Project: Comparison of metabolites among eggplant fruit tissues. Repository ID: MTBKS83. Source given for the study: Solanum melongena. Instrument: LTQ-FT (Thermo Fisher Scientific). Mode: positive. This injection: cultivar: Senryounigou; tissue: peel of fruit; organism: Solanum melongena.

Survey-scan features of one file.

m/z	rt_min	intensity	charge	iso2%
1102.582	43.78	1.4e3	-	-
716.523	43.78	1.2e3	-	-
810.961	43.78	9.4e2	-	-
954.693	43.78	7.7e2	-	-
1134.830	43.78	5.2e2	-	-
736.515	43.82	1.1e3	-	-
613.422	43.82	1.1e3	-	-
188.018	43.87	7.8e2	-	-
377.030	43.87	7.6e2	-	-
609.243	43.87	6.6e2	-	-
1132.658	43.91	1.5e3	-	-
1135.750	43.91	1.4e3	-	-
955.641	43.91	1.2e3	-	-
1118.600	43.91	1.1e3	-	-
559.845	43.91	7.5e2	-	-
309.998	43.95	1.4e3	-	-
707.490	43.95	1.2e3	-	-
756.555	43.95	1.0e3	-	-
1119.865	43.95	8.7e2	-	-
613.534	43.95	7.9e2	-	-
1123.762	43.99	1.2e3	-	-
708.400	43.99	6.4e2	-	-
376.032	44.03	1.7e3	-	-
378.046	44.03	1.3e3	-	-
955.560	44.03	1.0e3	-	-
707.496	44.03	9.2e2	-	-
775.600	44.03	8.7e2	-	-
378.039	44.08	2.7e3	1	-
376.048	44.08	1.1e3	-	-
607.265	44.08	7.0e2	-	-
236.184	44.12	2.5e3	-	-
338.333	44.12	1.1e3	-	-
1124.765	44.12	8.6e2	-	-
739.533	44.12	7.6e2	-	-
725.472	44.12	6.2e2	-	-
937.651	44.12	6.0e2	-	-
380.013	44.12	5.8e2	-	-
1102.791	44.17	1.8e3	-	-
541.281	44.17	1.5e3	-	-
975.545	44.17	1.1e3	-	-
708.418	44.17	8.3e2	-	-
738.453	44.17	7.7e2	-	-
1133.644	44.17	7.7e2	-	-
338.336	44.17	7.1e2	-	-
1119.556	44.17	6.5e2	-	-
235.169	44.17	6.1e2	-	-
506.325	44.21	4.1e3	-	-
540.613	44.21	3.6e3	-	-
707.432	44.21	1.9e3	-	-
1134.710	44.21	7.4e2	-	-
1133.616	44.21	7.4e2	-	-
738.434	44.21	5.3e2	-	-
736.531	44.26	1.2e3	-	-
810.875	44.26	9.3e2	-	-
610.309	44.26	8.0e2	-	-
609.320	44.26	7.7e2	-	-
378.016	44.30	1.9e3	-	-
308.001	44.30	9.1e2	-	-
738.490	44.30	8.3e2	-	-
266.232	44.30	7.8e2	-	-
726.508	44.35	1.0e3	-	-
470.358	44.35	6.9e2	-	-
376.019	44.39	1.9e3	-	-
338.346	44.39	1.2e3	-	-
707.398	44.44	1.5e3	-	-
810.942	44.44	1.2e3	-	-
900.533	44.44	1.0e3	-	-
338.350	44.44	9.5e2	-	-
709.503	44.44	6.7e2	-	-
378.016	44.48	1.7e3	-	-
746.506	44.48	1.5e3	-	-
736.476	44.48	1.3e3	-	-
736.513	44.48	1.3e3	-	-
376.053	44.48	1.0e3	-	-
1120.699	44.48	9.4e2	-	-
724.529	44.48	8.4e2	-	-
540.947	44.53	4.0e3	-	-
1102.788	44.53	1.8e3	-	-
1123.595	44.53	1.5e3	-	-
762.529	44.53	1.2e3	-	-
609.230	44.53	9.4e2	-	-
708.488	44.53	7.8e2	-	-
550.839	44.53	7.5e2	-	-
1141.706	44.53	4.6e2	-	-
1118.775	44.57	2.5e3	-	-
1123.776	44.57	1.7e3	-	-
711.531	44.57	7.7e2	-	-
711.479	44.57	7.5e2	-	-
745.485	44.57	7.2e2	-	-
685.448	44.57	5.8e2	-	-
1118.551	44.62	1.1e3	-	-
810.460	44.62	1.0e3	-	-
738.471	44.62	1.0e3	-	-
708.436	44.62	9.6e2	-	-
188.017	44.62	8.0e2	-	-
236.184	44.66	2.4e3	-	-
617.514	44.66	1.0e3	-	-
810.392	44.66	7.9e2	-	-
711.464	44.71	6.8e2	-	-
1124.774	44.76	1.1e3	-	-
304.640	44.76	1.0e3	-	-
559.353	44.76	9.1e2	-	-
609.243	44.76	8.0e2	-	-
1119.554	44.76	6.5e2	-	-
858.558	44.80	8.2e2	-	-
1139.526	44.80	7.8e2	-	-
468.309	44.85	1.1e3	-	-
693.448	44.85	7.9e2	-	-
708.399	44.85	6.9e2	-	-
249.206	44.90	8.6e2	-	-
755.534	44.90	7.3e2	-	-
551.359	44.94	7.7e2	-	-
610.247	44.94	5.1e2	-	-
378.016	44.99	2.1e3	-	-
376.019	44.99	2.0e3	-	-
1139.697	44.99	2.0e3	-	-
729.527	44.99	9.4e2	-	-
1118.600	44.99	9.4e2	-	-
810.328	44.99	7.5e2	-	-
707.445	44.99	7.2e2	-	-
724.513	44.99	6.3e2	-	-
378.057	44.99	5.1e2	-	-
1102.828	45.04	7.7e2	-	-
541.281	45.08	1.5e3	-	-
1124.597	45.08	9.8e2	-	-
711.516	45.08	8.1e2	-	-
1119.856	45.08	7.7e2	-	-
1102.869	45.08	6.9e2	-	-
569.807	45.13	8.0e2	-	-
810.897	45.13	6.8e2	-	-
686.520	45.13	6.4e2	-	-
708.502	45.13	5.5e2	-	-
379.030	45.13	5.4e2	-	-
338.338	45.13	4.8e2	-	-
378.008	45.13	4.1e2	-	-
738.452	45.22	8.4e2	-	-
740.512	45.22	8.2e2	-	-
810.352	45.22	6.8e2	-	-
540.929	45.22	6.3e2	-	-
376.019	45.27	1.3e3	-	-
724.471	45.27	8.1e2	-	-
1119.607	45.27	6.6e2	-	-
834.522	45.32	1.1e3	-	-
780.554	45.32	9.3e2	-	-
736.530	45.32	8.4e2	-	-
724.439	45.32	5.5e2	-	-
236.184	45.36	2.4e3	-	-
708.402	45.36	5.0e2	-	-
740.459	45.41	1.7e3	-	-
1124.822	45.41	9.0e2	-	-
738.547	45.41	6.8e2	-	-
1119.555	45.41	5.3e2	-	-
810.828	45.41	5.1e2	-	-
1103.629	45.41	4.4e2	-	-
1119.632	45.46	9.6e2	-	-
1141.617	45.46	8.3e2	-	-
711.518	45.50	4.5e2	-	-
1118.854	45.55	1.0e3	-	-
266.232	45.55	8.8e2	-	-
1132.568	45.60	7.2e2	-	-
810.986	45.60	5.2e2	-	-
382.029	45.64	1.2e3	-	-
736.514	45.64	7.9e2	-	-
609.320	45.64	6.9e2	-	-
377.041	45.69	2.0e3	-	-
1121.730	45.69	1.1e3	-	-
810.962	45.69	8.7e2	-	-
810.893	45.69	7.9e2	-	-
380.012	45.69	6.6e2	-	-
611.288	45.74	1.0e3	-	-
377.046	45.74	5.3e2	-	-
551.352	45.79	2.0e3	-	-
391.284	45.79	1.9e3	-	-
811.442	45.79	9.5e2	-	-
117.589	45.79	8.0e2	-	-
724.456	45.79	7.5e2	-	-
1119.779	45.84	1.6e3	-	-
726.498	45.84	1.1e3	-	-
1124.780	45.84	9.8e2	-	-
811.464	45.84	6.5e2	-	-
1132.873	45.84	6.2e2	-	-
376.010	45.84	5.7e2	-	-
379.024	45.84	5.5e2	-	-
707.444	45.88	9.0e2	-	-
753.552	45.93	1.8e3	1	-
1132.789	45.93	1.8e3	-	-
284.295	45.93	1.2e3	-	-
1124.765	45.93	9.9e2	-	-
1134.708	45.93	8.1e2	-	-
1118.897	45.93	7.2e2	-	-
724.422	45.93	4.7e2	-	-
378.016	45.98	2.0e3	-	-
551.853	45.98	1.7e3	-	-
810.392	45.98	6.3e2	-	-
1118.648	46.02	1.7e3	1	-
1102.620	46.02	1.3e3	-	-
1124.821	46.02	1.1e3	-	-
810.327	46.02	8.7e2	-	-
1133.571	46.02	8.4e2	-	-
236.184	46.07	2.5e3	-	-
